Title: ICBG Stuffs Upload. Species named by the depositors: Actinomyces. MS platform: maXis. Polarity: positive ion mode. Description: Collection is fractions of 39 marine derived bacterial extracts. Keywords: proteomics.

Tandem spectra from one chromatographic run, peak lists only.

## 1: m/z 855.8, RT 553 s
strong (>30%): 227.0 362.9 106.9 362.6 375.2 91.0 243.0 159.0 242.9 855.7

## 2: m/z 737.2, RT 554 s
strong (>30%): 329.2 226.9 330.2 174.9 397.3
medium (5-30%): 434.9 469.2 108.0 162.9 298.9

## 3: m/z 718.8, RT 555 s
strong (>30%): 159.0 227.0 242.9 465.2 308.9 211.9 229.0 469.2 247.5 55.0

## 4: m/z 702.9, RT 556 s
strong (>30%): 227.0
medium (5-30%): 159.0 329.2 587.4 506.3 410.9 701.1 430.9 562.4 209.4

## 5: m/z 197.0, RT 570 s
strong (>30%): 139.0 168.9 141.0 157.0 117.0 180.5 160.9 137.4 159.0 105.7

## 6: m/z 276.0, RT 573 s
strong (>30%): 183.9 198.9 216.9 234.9 195.9 158.9 231.9 180.9 201.9 140.6

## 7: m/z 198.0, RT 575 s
strong (>30%): 175.0 177.0 139.0 121.0 159.0 162.5 141.0 194.9 146.0 140.0

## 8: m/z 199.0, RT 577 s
strong (>30%): 139.0 123.0 175.0 157.0 121.0 177.0 141.0 159.0
medium (5-30%): 158.0 51.9

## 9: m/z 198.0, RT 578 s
strong (>30%): 139.0 177.0 139.0 141.0 121.0 176.0 130.8 175.0 139.0 140.0

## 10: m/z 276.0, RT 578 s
strong (>30%): 198.9 235.0 183.9 216.9 165.9 201.9
medium (5-30%): 168.9 73.6 185.9 232.6

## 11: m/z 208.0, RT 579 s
strong (>30%): 121.0 194.9 157.0 139.0 179.0 103.4 174.0 134.0 186.9 187.5

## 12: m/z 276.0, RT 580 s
strong (>30%): 235.0 198.9 201.9 216.9 213.9 167.9 217.9 208.9 168.9
medium (5-30%): 237.9

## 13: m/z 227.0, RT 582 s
strong (>30%): 139.0 141.0 157.0 182.9 164.9 149.0 179.9 134.9 173.0 178.9

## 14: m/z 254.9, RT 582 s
strong (>30%): 234.9 183.9 185.9 216.9 150.9 168.9 198.9 252.9 213.9 96.7

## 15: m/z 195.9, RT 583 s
strong (>30%): 157.0 138.9 121.0 175.0 174.5 146.5
medium (5-30%): 177.0 179.5 107.2 176.0

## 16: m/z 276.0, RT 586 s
strong (>30%): 234.9 216.9 198.9 201.9
medium (5-30%): 183.9 253.0 236.9 195.9 271.9 78.2

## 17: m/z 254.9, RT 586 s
strong (>30%): 235.0 198.9 216.9 183.9 238.9 222.0 240.9 191.4 168.9
medium (5-30%): 165.9

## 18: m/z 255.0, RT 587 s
strong (>30%): 234.9 198.9
medium (5-30%): 165.9 183.9 168.9 185.9 216.9 177.9 253.0 160.9

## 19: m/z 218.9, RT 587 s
strong (>30%): 157.0 155.9 209.4 143.9 139.0 108.8 162.9 216.9 186.9 181.9

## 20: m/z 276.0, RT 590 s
strong (>30%): 235.0 198.9 216.9 183.9 168.9
medium (5-30%): 229.9 208.9 217.9 195.9 131.0

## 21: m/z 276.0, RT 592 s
strong (>30%): 216.9 235.0 198.9 178.9 201.9
medium (5-30%): 200.9 165.9 178.8 178.4 204.9

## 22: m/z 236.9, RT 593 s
strong (>30%): 185.9 132.9 160.9 234.9 180.9 130.9 202.9 214.9 236.9 191.9

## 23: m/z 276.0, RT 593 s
strong (>30%): 234.9 198.9 216.9
medium (5-30%): 165.9 253.0 213.9 178.9 116.9 218.9 168.9

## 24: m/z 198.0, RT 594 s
strong (>30%): 139.0 175.0 159.0 121.0 157.0 177.0 140.0 117.5 176.0 194.0

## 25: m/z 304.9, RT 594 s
strong (>30%): 263.9 227.9 245.9 204.9 260.9 194.9 235.0 209.9 241.9 247.9

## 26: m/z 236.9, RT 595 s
strong (>30%): 235.0 167.9 104.6 146.9 121.0 149.9 116.9 160.9 157.0 175.0

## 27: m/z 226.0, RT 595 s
strong (>30%): 121.0 105.0 153.0 139.0 57.1 178.9 174.4 188.0 145.9 167.0

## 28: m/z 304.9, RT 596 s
strong (>30%): 263.9 227.9 237.9 283.9 242.9 141.8 246.9 206.9 54.3 208.4

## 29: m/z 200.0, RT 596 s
strong (>30%): 157.0 175.0 121.0 177.0 122.9 139.0 159.0 151.0 141.0 53.3

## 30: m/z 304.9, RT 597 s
strong (>30%): 263.9 227.9 237.9 245.9 201.1 218.9 261.9 228.9
medium (5-30%): 223.4 238.9

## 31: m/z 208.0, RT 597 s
strong (>30%): 139.0 175.0 177.0 157.0 178.9 178.4 49.6 187.4 151.9 167.0

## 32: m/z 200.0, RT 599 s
strong (>30%): 177.0 159.0 157.0 138.9 141.0 123.0 176.0 175.0 139.0 161.0

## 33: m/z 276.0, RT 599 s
strong (>30%): 234.9 198.9 253.0 218.0 212.9 183.9 180.9 236.0 168.9 236.9

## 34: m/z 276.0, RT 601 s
strong (>30%): 198.9 216.9 253.0 234.9 199.0 183.9
medium (5-30%): 183.4 219.9 233.4 168.9
